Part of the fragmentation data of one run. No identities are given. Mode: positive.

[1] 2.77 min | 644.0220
(293.0453, 11) (373.9692, 10) (391.9792, 11)
(477.9670, 10) (489.9498, 11) (518.0178, 11)
(582.0240, 13) (601.9442, 12) (602.0259, 46)
(622.0261, 12) (631.5660, 11) (641.0123, 100)
(641.5066, 19) (642.0030, 13)

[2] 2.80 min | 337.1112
(86.1023, 83) (87.1055, 78) (88.0445, 72)
(131.0725, 75) (142.0092, 69) (159.0495, 89)
(165.0261, 97) (215.0415, 69) (250.9726, 69)
(285.2717, 69) (300.9587, 67) (302.9019, 100)
(303.0197, 67) (313.2055, 67)

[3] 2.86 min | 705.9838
(281.3526, 9) (309.9418, 6) (369.8609, 6)
(375.2415, 7) (375.8328, 6) (393.9703, 9)
(446.2439, 7) (477.9780, 6) (553.2907, 8)
(568.6733, 6) (581.3855, 9) (602.0290, 13)
(644.0130, 100) (685.9779, 8)

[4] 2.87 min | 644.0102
(244.9341, 2) (307.9936, 3) (311.9561, 3)
(328.8696, 3) (519.2806, 3) (520.0005, 3)
(533.3524, 3) (533.7111, 3) (582.0098, 3)
(602.0268, 20) (622.0566, 4) (641.0024, 26)
(641.5076, 8) (644.0098, 100)

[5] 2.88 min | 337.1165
(139.0121, 58) (192.8936, 89) (219.0231, 79)
(223.8879, 68) (226.8965, 100) (227.1167, 97)
(231.0586, 74) (254.8753, 55) (265.1214, 95)
(266.9896, 66) (273.9690, 58) (302.1130, 76)
(327.0331, 61) (331.2150, 71)

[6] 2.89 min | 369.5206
(177.0467, 37) (212.9152, 45) (243.9417, 49)
(244.9261, 52) (247.9375, 47) (270.2056, 42)
(285.9474, 37) (289.9897, 37) (311.9469, 53)
(313.9479, 46) (348.0011, 60) (349.0045, 49)
(358.0198, 100) (360.0107, 47)

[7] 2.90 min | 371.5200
(245.9389, 39) (247.9371, 73) (251.9374, 46)
(270.9217, 40) (285.9478, 46) (285.9921, 46)
(318.9747, 51) (319.3833, 36) (328.9911, 56)
(339.0115, 61) (348.0057, 57) (349.0070, 100)
(360.0075, 38) (361.0176, 31)

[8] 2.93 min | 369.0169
(210.9172, 50) (229.9235, 48) (247.9397, 70)
(255.9884, 62) (268.9297, 50) (269.9821, 56)
(271.9329, 67) (277.0082, 50) (285.9516, 52)
(297.9893, 52) (313.9438, 55) (317.1994, 59)
(329.0126, 64) (350.0009, 100)

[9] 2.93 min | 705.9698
(255.9597, 7) (402.9577, 6) (433.1156, 7)
(589.5544, 7) (602.0309, 12) (603.0319, 7)
(622.0327, 9) (643.8774, 7) (644.0111, 100)
(645.0146, 14) (646.0256, 6) (646.1945, 6)
(667.6234, 6) (705.9774, 16)

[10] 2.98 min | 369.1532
(138.9920, 26) (208.9794, 32) (213.0250, 27)
(227.9496, 28) (232.9157, 30) (245.9353, 28)
(247.9309, 56) (297.9834, 40) (328.9963, 30)
(339.1807, 26) (339.7341, 46) (349.0138, 79)
(360.0200, 44) (369.1520, 100)

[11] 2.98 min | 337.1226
(134.9272, 54) (155.0798, 47) (162.1047, 34)
(176.1738, 46) (244.0985, 42) (251.2170, 41)
(257.0380, 49) (260.0580, 41) (269.8801, 36)
(287.9330, 41) (297.0612, 34) (314.2057, 37)
(319.1534, 47) (331.2147, 100)

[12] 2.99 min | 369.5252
(147.1277, 28) (246.9223, 44) (247.9335, 81)
(263.3159, 46) (291.9423, 67) (338.9989, 37)
(340.0036, 58) (346.7813, 33) (348.0056, 59)
(348.1905, 29) (349.0130, 29) (352.6540, 32)
(359.0091, 30) (360.0175, 100)

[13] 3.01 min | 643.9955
(115.0586, 13) (165.1195, 11) (271.9339, 13)
(290.9246, 19) (307.9701, 11) (521.0013, 12)
(566.8318, 12) (602.0217, 100) (622.0287, 45)
(637.9776, 14) (640.8008, 12) (641.0010, 78)
(641.5067, 14) (642.0276, 17)

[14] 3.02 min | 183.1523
(85.0687, 12) (97.9736, 8) (101.9590, 6)
(115.9843, 6) (141.9636, 13) (144.0509, 7)
(153.0758, 9) (156.1423, 100) (157.1448, 8)
(158.9992, 13) (159.9709, 18) (161.9451, 7)
(168.9977, 7) (183.1530, 60)

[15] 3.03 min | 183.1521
(85.0715, 12) (97.9721, 10) (100.9925, 7)
(101.0465, 6) (117.9850, 7) (120.9773, 6)
(156.1417, 100) (157.1415, 12) (159.9746, 10)
(160.9728, 11) (161.1028, 13) (171.0781, 5)
(177.0150, 5) (183.1530, 36)

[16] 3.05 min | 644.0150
(184.9590, 2) (191.1158, 2) (230.9526, 2)
(386.9377, 3) (403.9796, 2) (462.9936, 3)
(572.1890, 3) (582.0123, 2) (602.0286, 11)
(603.0258, 6) (625.5885, 2) (641.0001, 31)
(641.5068, 7) (644.0124, 100)

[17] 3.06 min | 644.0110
(195.0229, 3) (277.0555, 3) (356.1143, 4)
(378.9620, 3) (424.6569, 3) (464.0545, 3)
(518.0137, 5) (551.1240, 3) (602.0253, 12)
(603.0172, 6) (641.0029, 31) (641.4978, 6)
(642.0130, 5) (644.0091, 100)

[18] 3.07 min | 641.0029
(247.9272, 18) (287.9570, 15) (331.9528, 12)
(437.0086, 15) (479.9853, 18) (518.0085, 27)
(562.0070, 17) (582.0212, 19) (598.8881, 16)
(601.1408, 15) (602.0195, 98) (621.9243, 16)
(623.0258, 14) (641.0031, 100)

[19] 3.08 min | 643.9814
(246.9183, 22) (301.9353, 16) (330.9545, 22)
(456.9809, 16) (487.4479, 18) (494.7077, 16)
(602.0107, 56) (602.0225, 60) (622.0365, 21)
(637.9615, 18) (640.8941, 21) (641.0057, 100)
(641.5084, 98) (642.0033, 19)

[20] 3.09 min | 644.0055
(152.1005, 5) (171.9746, 5) (457.9901, 5)
(517.9847, 6) (521.0017, 5) (540.0035, 10)
(540.9543, 5) (562.0219, 5) (566.8721, 6)
(598.0533, 7) (602.0247, 22) (641.0015, 25)
(641.5109, 8) (644.0049, 100)

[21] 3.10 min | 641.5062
(286.0315, 33) (316.9878, 29) (350.9016, 32)
(365.9945, 34) (372.2655, 32) (470.1139, 35)
(513.8284, 28) (523.7083, 28) (539.0154, 36)
(542.0233, 32) (583.0478, 33) (602.0272, 100)
(635.1553, 40) (641.5067, 84)

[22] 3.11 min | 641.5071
(247.9454, 10) (279.9302, 9) (312.8621, 10)
(431.9789, 9) (473.4912, 11) (532.5348, 10)
(539.9705, 12) (561.9986, 20) (562.0328, 9)
(568.9379, 9) (579.5303, 9) (582.0105, 14)
(602.0237, 100) (641.5138, 25)

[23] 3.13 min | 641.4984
(126.0006, 42) (182.9739, 35) (334.1006, 29)
(368.0228, 39) (484.1595, 31) (489.0114, 31)
(562.0061, 37) (582.0073, 39) (583.0350, 35)
(602.0250, 100) (631.0052, 35) (633.5998, 29)
(637.9622, 36) (639.8384, 42)

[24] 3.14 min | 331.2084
(83.0870, 8) (84.9656, 8) (149.0621, 37)
(216.1052, 8) (220.0622, 9) (275.1259, 8)
(278.2387, 11) (281.0513, 9) (289.1694, 14)
(305.1014, 11) (314.1191, 8) (326.0544, 11)
(329.1927, 16) (331.2084, 100)

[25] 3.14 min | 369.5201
(165.0178, 24) (207.9491, 19) (212.9070, 32)
(243.9634, 19) (245.9347, 19) (246.9244, 25)
(247.9340, 100) (277.9817, 35) (297.9973, 25)
(331.0331, 23) (339.9928, 32) (355.9212, 24)
(355.9571, 45) (358.2006, 29)

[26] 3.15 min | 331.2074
(127.1530, 6) (144.0466, 8) (149.0627, 25)
(158.9075, 6) (169.0555, 7) (175.0277, 5)
(227.0037, 5) (240.9882, 8) (264.9544, 6)
(277.2210, 7) (295.1925, 7) (329.1546, 7)
(329.1928, 32) (331.2098, 100)

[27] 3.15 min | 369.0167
(102.0261, 34) (103.9877, 39) (173.1115, 43)
(244.9439, 35) (246.9223, 34) (247.9384, 100)
(264.0508, 33) (271.9365, 37) (288.9782, 30)
(333.2538, 32) (348.8551, 39) (348.9972, 37)
(355.9598, 32) (358.0091, 56)

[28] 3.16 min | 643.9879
(159.0056, 13) (224.0109, 10) (247.9350, 11)
(346.8131, 10) (416.2998, 13) (435.9691, 11)
(439.4847, 11) (455.9718, 18) (501.9886, 14)
(530.2231, 13) (602.0150, 52) (603.0255, 18)
(641.0069, 100) (641.5017, 15)

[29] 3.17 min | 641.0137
(249.9552, 38) (279.0005, 26) (316.9614, 21)
(385.3745, 23) (455.9038, 22) (477.9826, 22)
(511.2026, 25) (517.8111, 21) (518.0339, 25)
(570.6795, 32) (582.0090, 71) (586.7115, 21)
(602.0258, 100) (629.2045, 25)

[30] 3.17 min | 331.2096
(112.9363, 8) (133.1071, 7) (148.9015, 7)
(149.0636, 9) (200.8852, 6) (209.0354, 6)
(214.9208, 10) (269.0815, 7) (293.0538, 5)
(294.9803, 6) (311.1323, 7) (329.0044, 5)
(329.1959, 17) (331.2107, 100)

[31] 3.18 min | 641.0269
(225.1233, 28) (228.9824, 34) (250.9516, 28)
(298.1122, 32) (371.9667, 28) (388.9448, 28)
(393.9743, 41) (455.9767, 28) (498.2927, 27)
(518.0061, 47) (539.9889, 37) (601.9757, 32)
(602.0256, 100) (607.0078, 28)

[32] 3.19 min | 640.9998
(235.9025, 9) (290.9473, 10) (377.8751, 10)
(412.0066, 12) (437.2878, 9) (498.0069, 10)
(547.8823, 8) (599.5765, 10) (602.0010, 20)
(602.0304, 20) (603.0178, 13) (615.2661, 9)
(622.0469, 9) (641.0056, 100)

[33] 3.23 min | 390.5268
(116.9880, 69) (119.0001, 60) (194.9285, 58)
(229.9217, 100) (285.9943, 49) (290.0367, 62)
(293.1355, 53) (296.8938, 56) (298.9979, 87)
(312.0667, 64) (324.8979, 47) (348.7243, 53)
(348.9892, 56) (349.9654, 49)

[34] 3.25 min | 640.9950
(191.9657, 17) (288.9302, 13) (319.9225, 16)
(475.5106, 16) (491.9359, 17) (498.2484, 14)
(562.0108, 15) (568.2718, 14) (601.9399, 20)
(602.0244, 100) (603.0321, 19) (622.0296, 18)
(639.3547, 15) (641.0043, 88)

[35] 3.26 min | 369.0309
(120.9817, 70) (194.0617, 68) (221.9514, 57)
(227.9306, 41) (229.9219, 100) (247.9305, 54)
(271.9225, 54) (300.8125, 42) (313.9435, 42)
(335.8940, 46) (349.0096, 54) (349.3225, 46)
(351.0298, 45) (360.0157, 57)

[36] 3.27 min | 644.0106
(129.1136, 2) (232.9180, 3) (301.0633, 3)
(540.0045, 3) (542.0007, 3) (593.0963, 3)
(601.0739, 2) (601.4161, 2) (602.0219, 17)
(603.0215, 5) (640.9995, 28) (641.0804, 3)
(641.5029, 6) (644.0128, 100)

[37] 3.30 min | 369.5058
(169.0770, 38) (240.9843, 40) (245.9418, 42)
(247.9273, 100) (289.0015, 44) (319.0040, 39)
(329.0014, 40) (334.0677, 39) (338.7252, 44)
(339.0021, 46) (349.0119, 84) (351.9603, 47)
(358.0164, 47) (360.0045, 45)

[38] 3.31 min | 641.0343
(209.0031, 25) (246.9216, 23) (263.0930, 23)
(303.0965, 18) (352.0259, 20) (411.0751, 19)
(582.0099, 25) (602.0214, 100) (603.0114, 23)
(603.2546, 19) (606.6428, 22) (607.4842, 21)
(612.1832, 19) (613.9869, 26)

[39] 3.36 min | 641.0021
(97.0299, 9) (120.9812, 9) (174.9856, 11)
(204.9747, 9) (258.1464, 11) (329.9608, 11)
(435.9835, 15) (457.9933, 9) (474.8120, 10)
(518.0003, 23) (547.4531, 12) (602.0242, 58)
(603.0173, 24) (641.0008, 100)

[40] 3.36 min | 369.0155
(120.9794, 70) (209.0611, 37) (241.2119, 35)
(245.9392, 40) (247.9346, 100) (254.9274, 42)
(255.2935, 36) (269.9361, 36) (271.9337, 41)
(327.9947, 54) (338.0061, 45) (348.0113, 75)
(350.0156, 42) (360.0035, 39)

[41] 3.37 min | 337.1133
(133.9734, 57) (153.0320, 64) (235.0464, 82)
(245.2325, 86) (255.0567, 86) (256.9024, 64)
(265.0105, 68) (273.0900, 79) (275.8683, 93)
(281.1467, 75) (296.9634, 61) (319.1493, 68)
(331.2214, 100) (335.2207, 75)

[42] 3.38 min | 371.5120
(228.9776, 53) (229.9232, 39) (243.9429, 51)
(245.9396, 46) (285.9585, 48) (287.9584, 55)
(313.9432, 48) (317.9916, 48) (339.7273, 82)
(341.2393, 39) (348.0002, 66) (348.8016, 42)
(349.0022, 100) (360.0144, 77)

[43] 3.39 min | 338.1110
(113.0017, 32) (138.0188, 35) (210.0919, 22)
(241.0245, 29) (241.1124, 31) (261.0761, 31)
(288.0890, 29) (295.0459, 24) (308.9785, 22)
(312.9828, 25) (322.2287, 36) (331.2237, 23)
(332.2153, 22) (338.1145, 100)

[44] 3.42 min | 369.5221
(100.9929, 33) (147.1233, 32) (212.9238, 44)
(243.9411, 61) (246.9246, 43) (247.9370, 100)
(272.9936, 52) (279.9784, 34) (301.7097, 41)
(326.3300, 39) (339.6675, 38) (349.0025, 75)
(355.9494, 38) (360.0071, 86)

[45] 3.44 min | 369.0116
(138.9949, 42) (229.9246, 100) (243.9442, 45)
(265.9486, 61) (278.9770, 63) (280.1802, 42)
(288.7155, 41) (306.9185, 45) (329.9176, 54)
(341.6862, 45) (347.9956, 45) (353.9684, 65)
(355.4072, 44) (358.0186, 62)

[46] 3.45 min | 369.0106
(170.9767, 31) (187.9508, 44) (229.9244, 82)
(247.9363, 80) (254.9320, 45) (282.9673, 33)
(295.1519, 44) (307.9551, 40) (309.9547, 34)
(328.7133, 31) (349.0031, 100) (350.9360, 31)
(360.0171, 60) (367.1402, 33)

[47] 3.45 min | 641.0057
(212.9228, 8) (288.0110, 9) (448.2060, 7)
(456.0164, 11) (468.9051, 8) (504.2760, 10)
(542.1169, 9) (582.0095, 8) (595.8890, 8)
(602.0200, 18) (602.7591, 8) (622.0240, 13)
(636.9691, 9) (641.0010, 100)

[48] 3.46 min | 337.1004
(83.0919, 68) (132.9634, 44) (179.0738, 46)
(206.9252, 80) (250.9345, 46) (252.9722, 95)
(258.1187, 54) (289.9331, 54) (303.0306, 85)
(313.0729, 68) (320.9144, 100) (331.2085, 46)
(332.9099, 46) (333.3669, 54)

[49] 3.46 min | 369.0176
(170.9466, 46) (210.9005, 42) (247.9335, 75)
(275.8188, 46) (279.9529, 42) (302.9175, 39)
(339.2310, 39) (348.0025, 45) (348.7181, 50)
(349.0025, 79) (349.4000, 39) (357.9976, 100)
(360.0143, 68) (367.1067, 55)

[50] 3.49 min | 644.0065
(207.9612, 3) (266.0757, 3) (358.7733, 3)
(371.8838, 3) (382.9376, 3) (521.3935, 3)
(540.0082, 3) (582.0176, 3) (602.0172, 14)
(622.0240, 4) (641.0088, 13) (641.5034, 9)
(642.4478, 3) (644.0107, 100)

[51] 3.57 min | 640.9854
(175.1041, 33) (230.0949, 44) (246.9250, 33)
(283.9615, 47) (287.9298, 36) (287.9535, 42)
(352.9409, 44) (368.7836, 41) (454.9743, 36)
(583.0244, 34) (602.0091, 100) (602.0592, 66)
(622.0200, 50) (637.9482, 58)

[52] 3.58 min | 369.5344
(117.0908, 40) (183.9585, 51) (189.0953, 43)
(229.9226, 54) (296.9994, 45) (297.9939, 43)
(302.0507, 49) (320.9890, 61) (326.8784, 42)
(339.0044, 84) (345.0454, 45) (349.0014, 100)
(358.0107, 81) (360.0192, 54)

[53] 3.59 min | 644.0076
(231.0608, 5) (247.9696, 5) (291.1314, 5)
(451.1109, 5) (500.1946, 6) (535.7623, 4)
(536.8143, 6) (548.0168, 4) (562.2834, 5)
(602.0212, 18) (603.0198, 12) (641.0085, 27)
(641.4997, 21) (644.0106, 100)

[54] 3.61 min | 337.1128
(156.0914, 80) (227.1143, 51) (262.8869, 69)
(265.9872, 63) (268.9174, 71) (308.8893, 91)
(309.0314, 60) (311.0337, 100) (317.0189, 57)
(325.1353, 94) (328.1480, 91) (329.9626, 94)
(331.1989, 66) (332.2064, 69)

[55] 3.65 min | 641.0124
(178.1248, 16) (200.9462, 15) (277.9005, 15)
(342.8513, 21) (352.9482, 15) (370.9430, 16)
(393.9709, 24) (541.9965, 21) (582.0256, 21)
(602.0225, 100) (602.9790, 16) (621.4465, 18)
(634.1978, 18) (637.7892, 23)

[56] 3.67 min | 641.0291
(128.0753, 17) (247.9323, 17) (250.9593, 24)
(334.9667, 20) (454.8499, 19) (518.0033, 35)
(520.0134, 19) (531.3646, 25) (538.0106, 18)
(563.5738, 21) (596.9501, 25) (602.0165, 100)
(609.9897, 22) (637.9781, 23)

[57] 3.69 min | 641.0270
(227.9646, 34) (251.9286, 36) (254.9289, 39)
(287.9287, 34) (363.0588, 39) (417.1624, 35)
(435.8297, 33) (458.9814, 39) (469.9088, 34)
(491.9136, 37) (510.7729, 31) (528.3748, 39)
(602.0327, 100) (637.9747, 40)

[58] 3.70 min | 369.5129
(143.0498, 60) (171.9581, 54) (176.9414, 50)
(225.0350, 49) (228.9134, 63) (246.9286, 47)
(247.9344, 100) (318.9739, 53) (331.9577, 62)
(348.4260, 49) (348.9952, 50) (358.0084, 69)
(360.0148, 50) (367.1542, 49)

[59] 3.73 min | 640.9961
(324.8688, 44) (372.9845, 52) (455.9949, 41)
(464.4953, 38) (464.9845, 45) (472.7702, 37)
(506.1421, 34) (542.8189, 38) (545.6704, 39)
(549.3997, 41) (550.4741, 44) (553.0968, 43)
(602.0272, 100) (603.0201, 76)

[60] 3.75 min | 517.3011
(126.0266, 15) (171.1241, 6) (213.1692, 6)
(227.1494, 8) (227.1821, 7) (228.1503, 5)
(337.2543, 23) (338.2620, 5) (462.2669, 100)
(463.2706, 30) (464.2721, 7) (480.2777, 31)
(481.2853, 10) (498.2911, 10)

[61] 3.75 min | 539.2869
(89.0648, 22) (148.0113, 37) (177.1139, 21)
(213.1689, 19) (395.2572, 66) (413.2674, 94)
(484.2542, 83) (485.2755, 18) (496.4825, 19)
(502.2340, 32) (502.3038, 19) (506.6640, 24)
(520.2686, 55) (539.2845, 100)

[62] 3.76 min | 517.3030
(126.0258, 19) (185.1354, 8) (199.1502, 8)
(208.0658, 8) (227.1451, 10) (319.2433, 12)
(337.2528, 31) (338.2582, 11) (462.2662, 100)
(463.2685, 34) (464.2648, 10) (480.2782, 32)
(481.2817, 17) (498.2868, 14)

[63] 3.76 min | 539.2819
(148.0071, 100) (359.2369, 16) (395.2599, 16)
(396.2587, 21) (413.2604, 33) (484.2538, 60)
(485.2426, 16) (486.2501, 16) (502.2567, 55)
(517.5676, 20) (520.2725, 26) (521.2822, 24)
(537.3882, 21) (539.2849, 79)

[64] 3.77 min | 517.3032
(126.0266, 20) (208.0641, 7) (209.1336, 7)
(213.1669, 8) (227.1442, 11) (319.2442, 11)
(337.2569, 31) (338.2566, 10) (462.2679, 100)
(463.2708, 28) (464.2740, 9) (480.2778, 41)
(481.2839, 10) (498.2900, 11)

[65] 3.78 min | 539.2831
(148.0069, 100) (359.2348, 14) (395.2416, 10)
(395.2668, 9) (396.2544, 9) (413.2672, 24)
(414.2758, 14) (484.2533, 47) (485.2558, 11)
(502.2580, 32) (503.2316, 9) (520.2787, 30)
(521.2769, 12) (539.2859, 32)

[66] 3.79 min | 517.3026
(126.0261, 23) (199.1500, 10) (208.0695, 9)
(209.1345, 8) (227.1429, 11) (319.2390, 12)
(337.2542, 39) (338.2571, 12) (462.2691, 100)
(463.2699, 36) (464.2693, 9) (480.2766, 33)
(481.2811, 14) (498.2914, 18)

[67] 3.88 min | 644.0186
(89.0668, 20) (133.0902, 37) (221.1235, 15)
(233.1377, 15) (254.1428, 30) (307.9607, 14)
(397.2420, 16) (481.0114, 17) (518.0097, 23)
(602.0281, 64) (621.8813, 15) (641.0126, 100)
(641.5090, 35) (642.2272, 15)

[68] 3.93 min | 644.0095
(330.2105, 3) (335.1182, 3) (351.0300, 3)
(463.3494, 3) (548.2458, 4) (563.0193, 7)
(570.5784, 5) (602.0109, 9) (603.0139, 3)
(622.0276, 7) (640.9988, 23) (641.5107, 5)
(642.0129, 5) (644.0082, 100)

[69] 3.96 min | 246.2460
(87.0696, 4) (88.0801, 12) (109.0677, 4)
(123.0517, 3) (135.1213, 4) (155.1087, 3)
(179.8996, 3) (198.9973, 3) (202.2229, 4)
(211.9675, 4) (221.9624, 3) (227.1901, 6)
(228.2298, 6) (246.2455, 100)

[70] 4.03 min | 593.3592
(89.0663, 34) (124.0855, 43) (133.0911, 100)
(146.1020, 12) (147.0452, 10) (166.0914, 11)
(188.1149, 12) (199.1359, 12) (219.1103, 21)
(227.1069, 12) (232.1354, 18) (265.1656, 15)
(287.8290, 13) (481.2577, 14)

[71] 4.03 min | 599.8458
(89.0641, 25) (90.0691, 19) (102.0742, 19)
(124.0862, 30) (133.0910, 100) (155.1019, 29)
(168.1097, 14) (175.1005, 22) (177.1165, 74)
(190.1268, 12) (193.1116, 12) (199.1263, 19)
(309.1945, 14) (386.7465, 15)

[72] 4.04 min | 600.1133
(87.0481, 29) (89.0650, 63) (102.0721, 56)
(124.0856, 58) (133.0904, 100) (134.0973, 28)
(146.0990, 46) (155.1032, 33) (160.1068, 17)
(177.1154, 57) (190.1259, 17) (210.1168, 20)
(243.1548, 19) (265.1600, 21)

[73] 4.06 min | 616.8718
(243.9441, 38) (245.9386, 82) (247.9326, 50)
(269.9383, 37) (289.9441, 41) (290.9286, 39)
(331.9519, 49) (351.9570, 40) (393.9713, 58)
(455.9875, 45) (475.9933, 38) (477.9924, 44)
(540.0061, 100) (558.0147, 48)

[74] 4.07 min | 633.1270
(89.0660, 88) (102.0751, 19) (133.0884, 100)
(146.0990, 46) (155.1026, 21) (166.0939, 24)
(175.0990, 24) (177.1165, 66) (199.1256, 34)
(221.1407, 47) (222.1418, 18) (265.1690, 36)
(394.8785, 22) (633.1180, 21)

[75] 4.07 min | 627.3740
(89.0654, 7) (102.0719, 11) (117.0980, 7)
(133.0880, 22) (210.1158, 6) (219.1176, 6)
(232.1243, 6) (244.9272, 6) (287.9539, 8)
(395.9711, 9) (522.0219, 5) (542.0117, 5)
(624.0350, 100) (625.0338, 18)

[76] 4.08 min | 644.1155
(89.0655, 100) (117.1000, 36) (124.0860, 24)
(133.0899, 53) (144.0786, 28) (166.0943, 39)
(177.1128, 30) (210.1174, 22) (221.1416, 25)
(584.1700, 18) (603.0298, 28) (641.0000, 35)
(641.5172, 38) (642.1007, 18)

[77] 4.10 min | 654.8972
(80.0570, 17) (89.0656, 100) (124.0819, 28)
(133.0909, 92) (146.0980, 17) (166.0905, 15)
(168.1113, 17) (177.1160, 85) (190.1267, 26)
(199.1329, 29) (229.8126, 17) (232.1328, 14)
(243.1503, 13) (653.3171, 20)

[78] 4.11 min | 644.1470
(80.0604, 44) (89.0663, 100) (124.0869, 65)
(133.0885, 75) (146.0973, 40) (155.1106, 60)
(177.1128, 52) (221.1400, 74) (268.1947, 31)
(508.2469, 32) (606.1795, 29) (615.3290, 32)
(640.9950, 99) (641.4979, 36)

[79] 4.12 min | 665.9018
(80.0603, 17) (89.0651, 44) (102.0709, 15)
(124.0860, 20) (133.0656, 13) (133.0905, 100)
(155.1014, 30) (168.1078, 13) (177.1173, 26)
(221.1400, 24) (243.1696, 12) (265.1633, 32)
(504.2623, 20) (622.0294, 39)

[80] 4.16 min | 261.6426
(75.9523, 45) (108.0768, 64) (150.0098, 51)
(152.0677, 51) (166.0725, 42) (188.1529, 47)
(197.1281, 36) (199.0653, 40) (206.1150, 38)
(220.8921, 49) (243.1154, 53) (253.1401, 100)
(253.3020, 43) (260.0779, 40)

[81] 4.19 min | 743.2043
(80.0606, 19) (89.0645, 88) (102.0732, 18)
(111.0785, 23) (133.0898, 97) (146.0970, 40)
(155.1053, 20) (168.1116, 25) (175.1018, 17)
(177.1170, 100) (199.1262, 49) (221.1399, 36)
(243.1518, 37) (283.1791, 19)

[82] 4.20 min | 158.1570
(97.0113, 1) (102.0969, 11) (103.0466, 2)
(111.9729, 1) (113.9697, 1) (114.9758, 1)
(124.9999, 1) (134.9878, 1) (135.9723, 2)
(143.0526, 2) (158.1579, 100)

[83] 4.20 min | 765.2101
(87.0491, 26) (89.0648, 100) (102.0706, 20)
(124.0863, 14) (133.0896, 78) (146.1005, 17)
(155.1005, 13) (159.1028, 9) (177.1160, 61)
(199.1279, 28) (221.1408, 34) (243.1555, 23)
(244.1586, 10) (265.1663, 31)

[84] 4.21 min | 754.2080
(89.0644, 100) (102.0729, 33) (133.0902, 81)
(146.0994, 38) (155.1032, 31) (166.0949, 20)
(168.1084, 19) (177.1163, 54) (199.1319, 18)
(221.1431, 26) (243.1534, 25) (265.1714, 14)
(309.1930, 21) (371.2416, 14)

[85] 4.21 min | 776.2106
(80.0601, 19) (87.0495, 14) (89.0648, 100)
(102.0704, 25) (117.0953, 16) (124.0844, 17)
(133.0895, 96) (168.1099, 22) (175.0932, 14)
(177.1156, 62) (190.1217, 15) (221.1399, 44)
(243.1515, 29) (353.2198, 14)

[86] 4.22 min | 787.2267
(87.0491, 15) (89.0649, 65) (102.0700, 15)
(124.0839, 27) (133.0893, 100) (166.0945, 10)
(168.1107, 10) (175.0990, 22) (177.1157, 55)
(199.1304, 27) (221.1405, 48) (243.1557, 28)
(265.1680, 18) (309.1897, 16)

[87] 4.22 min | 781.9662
(89.0645, 100) (90.0711, 16) (102.0710, 14)
(117.0950, 12) (133.0901, 47) (155.1007, 14)
(166.0975, 13) (177.1148, 44) (199.1248, 18)
(243.1606, 18) (251.0828, 14) (265.1689, 15)
(309.1919, 13) (780.2043, 13)

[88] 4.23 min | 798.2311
(80.0600, 20) (87.0490, 27) (89.0647, 75)
(117.0963, 15) (124.0842, 22) (133.0899, 100)
(146.0975, 21) (175.0991, 16) (177.1152, 75)
(199.1284, 37) (221.1430, 53) (243.1518, 26)
(265.1680, 41) (397.2452, 14)

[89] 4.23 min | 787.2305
(87.0473, 14) (89.0657, 94) (117.0988, 17)
(124.0849, 18) (133.0885, 100) (155.1050, 17)
(166.0919, 15) (177.1149, 68) (190.1250, 15)
(199.1251, 42) (221.1408, 51) (243.1559, 33)
(265.1678, 18) (622.0202, 14)

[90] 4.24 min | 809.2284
(80.0604, 20) (87.0494, 32) (89.0646, 58)
(102.0727, 27) (133.0899, 100) (134.0930, 25)
(146.0993, 52) (155.1016, 36) (177.1148, 80)
(199.1271, 17) (221.1403, 27) (243.1537, 47)
(265.1645, 37) (809.2172, 27)

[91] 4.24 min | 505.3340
(87.0743, 5) (123.0073, 5) (124.0858, 6)
(133.0909, 8) (177.1147, 5) (207.0576, 6)
(313.2441, 6) (348.8784, 5) (373.1881, 5)
(386.9796, 6) (414.4232, 5) (450.8422, 5)
(493.8482, 6) (505.3342, 100)

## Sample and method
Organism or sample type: Homo sapiens
MS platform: impact
This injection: clinical group: healthy; time: day 0; extract: ethanol-water (9:1); method: C18 reverse phase, ESI positive, Maxis Impact HD; material: feces
Dataset: Malawi Legume Study
Keywords: Stool, metabolomics
Accession: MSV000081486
